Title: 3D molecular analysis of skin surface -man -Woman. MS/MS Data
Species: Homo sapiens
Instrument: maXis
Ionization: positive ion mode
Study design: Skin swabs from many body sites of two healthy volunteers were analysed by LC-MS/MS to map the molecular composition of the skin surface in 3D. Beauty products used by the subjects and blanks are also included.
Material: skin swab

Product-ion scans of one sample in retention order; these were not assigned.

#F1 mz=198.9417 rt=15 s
(94.046 7270) (136.018 7089) (138.040 6547) (139.055 7817) (143.025 9818) (152.031 7636) (158.028 7089) (163.059 8544) (163.934 3091) (164.016 7270) (168.160 3274) (181.966 7997) (184.048 7636) (186.997 4909) (197.004 4182) (197.076 5634) (197.096 5092) (198.940 9999)

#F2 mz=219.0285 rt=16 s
(96.938 3530) (114.065 3381) (117.023 3088) (120.002 3896) (129.010 2719) (129.984 3235) (132.978 3530) (144.015 3530) (150.977 5585) (151.127 3308) (159.015 3015) (161.025 3161) (173.986 4043) (175.994 3088) (177.023 3308) (184.099 3088) (189.005 3161) (189.109 3823) (191.060 4043) (203.040 3750) (217.104 4191) (219.028 9999)

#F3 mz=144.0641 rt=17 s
(114.026 417) (116.106 3056) (142.013 555) (142.115 2430) (144.062 9999)

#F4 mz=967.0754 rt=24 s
(122.074 4736) (156.076 4736) (188.978 3264) (240.040 4841) (241.235 3894) (266.935 5473) (269.102 3156) (293.016 6210) (310.154 4421) (373.214 4106) (379.926 4736) (386.996 3789) (545.839 3369) (559.618 3156) (566.077 3894) (663.018 3579) (690.220 3474) (757.898 4211) (789.981 3156) (828.688 5683) (906.858 3579) (922.004 9999)

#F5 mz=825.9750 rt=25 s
(120.086 2029) (137.065 2029) (196.116 2705) (203.913 2610) (229.926 2029) (236.966 2463) (245.894 2270) (258.027 2125) (280.940 2077) (292.992 2077) (363.930 2416) (375.328 2270) (387.995 2319) (411.949 2463) (469.901 2221) (470.907 2367) (471.904 2802) (577.987 2077) (618.491 2463) (769.160 2125) (789.987 2125) (825.965 9999)

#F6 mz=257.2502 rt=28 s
(107.047 4118) (111.115 3696) (144.921 3361) (192.079 3781) (195.064 3110) (201.134 4453) (202.121 3781) (207.080 4118) (207.131 3696) (216.972 2856) (239.147 5712) (239.190 1765) (241.062 4790) (242.141 3276) (246.990 4033) (255.069 7143) (255.123 3110) (257.250 9999)

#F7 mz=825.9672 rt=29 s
(188.065 2261) (205.094 2160) (236.963 2110) (245.899 2815) (250.916 2261) (253.910 1959) (259.952 2010) (264.894 2210) (275.906 1959) (335.900 2060) (338.893 2712) (338.985 2160) (358.891 2010) (363.942 2110) (469.912 2210) (471.911 2010) (559.939 2362) (582.914 2663) (694.001 2060) (701.719 2210) (765.847 2210) (825.961 9999)

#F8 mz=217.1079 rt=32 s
(131.055 7274) (134.059 6726) (154.933 6726) (157.054 2726) (157.079 5089) (160.036 8366) (171.011 6726) (171.136 5816) (178.935 8544) (186.937 6362) (187.921 6362) (195.003 9999) (199.130 7817) (215.083 7089)

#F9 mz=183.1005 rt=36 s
(91.051 2578) (95.044 1689) (97.967 2044) (114.957 1689) (118.063 1866) (123.045 1999) (125.098 2400) (128.986 1999) (141.959 4443) (143.142 2134) (143.955 3776) (147.040 2311) (155.069 3733) (159.970 1955) (164.986 1955) (165.106 2088) (167.108 1866) (170.065 2178) (181.072 1777) (181.083 3066) (181.157 2489) (183.101 9999)

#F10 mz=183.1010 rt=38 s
(96.932 3913) (99.081 4956) (112.966 696) (126.971 4782) (135.942 2261) (141.960 7914) (143.965 4260) (144.991 3564) (153.054 2695) (162.975 3303) (163.939 4348) (165.019 4348) (165.090 3130) (167.101 3303) (168.018 4521) (169.083 3303) (181.023 2347) (181.070 6259) (183.098 9999)

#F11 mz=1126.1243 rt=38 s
(107.938 2993) (147.139 2380) (180.234 3264) (187.062 2788) (188.067 9999) (189.074 3469) (190.077 3061) (205.097 6596) (206.093 3808) (250.909 3332) (358.781 2245) (526.655 2313) (585.798 2517) (823.632 2585) (837.408 2654) (900.876 3742) (920.853 2788) (922.016 2654) (923.038 2517) (944.967 2585) (949.132 2380) (950.457 3332)

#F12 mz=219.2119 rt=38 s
(126.950 2279) (141.052 2942) (157.079 1985) (171.107 662) (172.937 2868) (173.011 4558) (175.037 1396) (177.930 1250) (183.101 2500) (184.142 2500) (185.099 3308) (186.135 1985) (191.906 368) (217.107 9999) (219.212 3088)

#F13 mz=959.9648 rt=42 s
(280.954 2336) (389.451 2242) (398.919 2290) (433.952 1682) (452.542 1589) (464.899 2055) (484.195 2242) (524.775 1636) (600.188 1728) (600.758 1682) (673.950 2009) (677.388 1542) (721.432 2103) (743.938 2055) (765.710 1542) (767.589 1822) (826.972 1776) (832.234 1776) (842.924 1542) (863.596 2103) (940.990 1963) (959.963 9999)

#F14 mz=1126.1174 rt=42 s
(142.106 3117) (146.057 3000) (170.060 2293) (187.956 3000) (188.067 9999) (205.093 4411) (206.099 3352) (207.060 3410) (238.941 2353) (239.095 2353) (353.085 2176) (500.841 1824) (586.893 1765) (790.027 2353) (912.870 2235) (916.812 1999) (922.008 6352) (922.081 2235) (923.016 2883) (929.717 2353) (931.053 1941) (1051.008 1941)

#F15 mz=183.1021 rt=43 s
(97.965 5311) (100.928 9999) (107.080 5626) (120.950 8124) (124.070 5311) (127.074 6875) (128.934 8902) (137.081 6875) (143.998 6404) (161.968 5311) (163.937 6248) (165.090 1875) (169.948 5155) (181.007 4217) (181.082 7342) (181.232 1406)

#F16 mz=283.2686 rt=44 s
(109.101 7543) (133.095 9472) (169.096 7895) (171.136 7895) (189.129 5966) (190.066 8246) (195.176 8070) (199.208 5615) (223.098 6840) (235.107 7719) (237.071 9120) (242.966 6142) (243.231 9120) (243.286 7719) (246.147 9999) (263.242 5966) (265.205 7016) (266.269 7367) (267.030 8422) (267.137 7895) (267.160 6142) (270.308 8422)

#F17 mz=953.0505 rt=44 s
(122.076 1476) (364.835 1529) (394.961 1694) (395.072 3278) (445.730 1858) (471.431 2405) (540.381 1803) (687.062 1694) (698.891 2678) (731.806 2021) (734.312 2021) (749.910 2076) (753.019 1748) (765.594 1584) (777.296 2895) (777.861 1476) (798.029 2295) (831.768 1639) (835.572 3115) (866.024 1694) (908.569 3332) (922.004 9999)

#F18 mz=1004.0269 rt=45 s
(354.096 1932) (387.780 2416) (480.924 1256) (545.844 821) (624.668 1449) (625.828 2221) (644.915 1352) (676.000 1305) (718.776 1691) (731.989 1208) (775.671 1643) (789.981 1160) (822.849 1691) (824.454 2367) (878.538 1401) (912.971 1208) (914.890 2029) (940.842 1160) (943.990 9999) (944.985 2270) (955.962 870) (957.556 1160)

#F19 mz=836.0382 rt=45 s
(115.036 3625) (306.903 4065) (312.338 3625) (338.336 3405) (339.021 4834) (586.940 3735) (611.197 1977) (622.035 3625) (666.040 2856) (669.542 3735) (740.879 4504) (746.153 3515) (805.761 2636) (807.984 2966) (809.001 3955) (815.109 2417) (836.033 9999)

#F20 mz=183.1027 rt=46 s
(111.075 6248) (113.969 6788) (119.082 9105) (130.157 7322) (137.867 4822) (139.964 5357) (141.954 7502) (141.978 8571) (142.978 7502) (143.958 6608) (143.993 5714) (159.978 4642) (165.094 9999) (166.089 8571) (181.076 5537)

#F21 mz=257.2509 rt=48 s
(126.097 6487) (128.076 8771) (165.093 8069) (174.935 2630) (196.909 6664) (203.129 6487) (215.954 5613) (223.205 5085) (234.053 7715) (239.147 9999)

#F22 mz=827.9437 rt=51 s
(262.890 662) (335.899 681) (378.234 641) (488.936 601) (524.611 821) (545.868 962) (593.933 581) (602.960 762) (617.368 821) (639.917 641) (654.223 641) (655.838 681) (672.290 601) (674.325 882) (703.476 1002) (704.997 882) (708.103 842) (741.578 641) (804.575 621) (825.964 9999) (826.359 982) (827.955 2044)

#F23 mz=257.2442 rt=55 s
(111.075 7071) (113.095 8791) (117.066 8447) (133.089 4484) (135.110 6727) (139.111 8967) (139.990 8967) (146.898 6899) (163.135 6727) (174.995 7587) (179.145 9143) (193.102 9999) (202.058 9487) (205.117 6207) (207.134 7415) (215.203 5000) (219.209 7415) (221.025 6035) (236.067 7243) (239.144 6551) (241.171 6727) (255.120 6207)

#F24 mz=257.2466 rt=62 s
(179.015 1250) (195.120 3501) (199.110 2917) (220.212 2583) (235.917 3166) (237.058 2417) (237.227 3332) (240.234 3332) (255.231 3916) (255.272 2749) (257.249 9999)

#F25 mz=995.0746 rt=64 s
(249.065 2478) (399.205 1982) (587.263 946) (648.864 1351) (736.406 2342) (774.026 1351) (789.987 1711) (794.497 1711) (819.861 2207) (829.852 1577) (885.619 1532) (903.919 946) (908.928 1847) (913.951 1621) (921.766 1036) (922.003 9999) (922.461 1711) (923.022 1306) (924.989 1621) (936.148 1532) (982.343 1036) (992.951 1216)

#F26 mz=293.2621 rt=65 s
(100.083 1559) (121.145 2164) (123.039 1688) (134.996 1688) (139.040 1645) (158.121 2208) (159.050 2208) (160.132 9999) (161.128 2553) (165.049 1904) (194.096 2251) (200.940 1601) (207.057 2337) (207.194 1645) (225.958 2424) (235.056 2424) (237.215 995) (247.100 2467) (254.951 1732) (273.217 1775) (274.211 1385) (275.004 2337)

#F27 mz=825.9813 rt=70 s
(116.883 3762) (151.972 3565) (199.090 4652) (229.930 4159) (244.871 4556) (249.908 5446) (258.971 3565) (263.894 3663) (317.930 4159) (319.939 3861) (335.907 4556) (337.901 3961) (357.909 6336) (449.047 4556) (467.907 4457) (495.944 4259) (549.907 4457) (638.961 3663) (695.948 5148) (704.897 5645) (713.929 4259) (822.037 9999)

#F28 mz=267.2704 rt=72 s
(95.083 7276) (97.101 7426) (110.070 6970) (116.089 3638) (120.083 8787) (130.914 6211) (151.149 5000) (151.929 758) (171.136 5302) (174.985 2728) (188.066 5456) (192.999 5302) (195.054 7120) (207.137 9999) (208.081 6364) (211.204 5605) (221.034 5153) (241.291 4697) (243.155 6970) (264.053 6364) (265.068 8182) (265.128 4394)

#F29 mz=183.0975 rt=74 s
(97.966 1466) (109.953 1990) (120.057 2827) (121.060 2198) (141.955 8534) (141.976 1885) (146.939 2303) (150.050 2671) (155.102 1937) (162.805 942) (163.036 2198) (163.168 1937) (165.083 2566) (166.095 942) (181.077 1099) (183.100 9999)

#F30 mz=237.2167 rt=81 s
(164.983 4238) (185.932 4890) (186.927 3044) (189.987 3369) (195.009 4565) (204.121 5654) (205.020 4565) (221.085 4130) (221.147 4238) (235.041 4672) (235.169 9999)
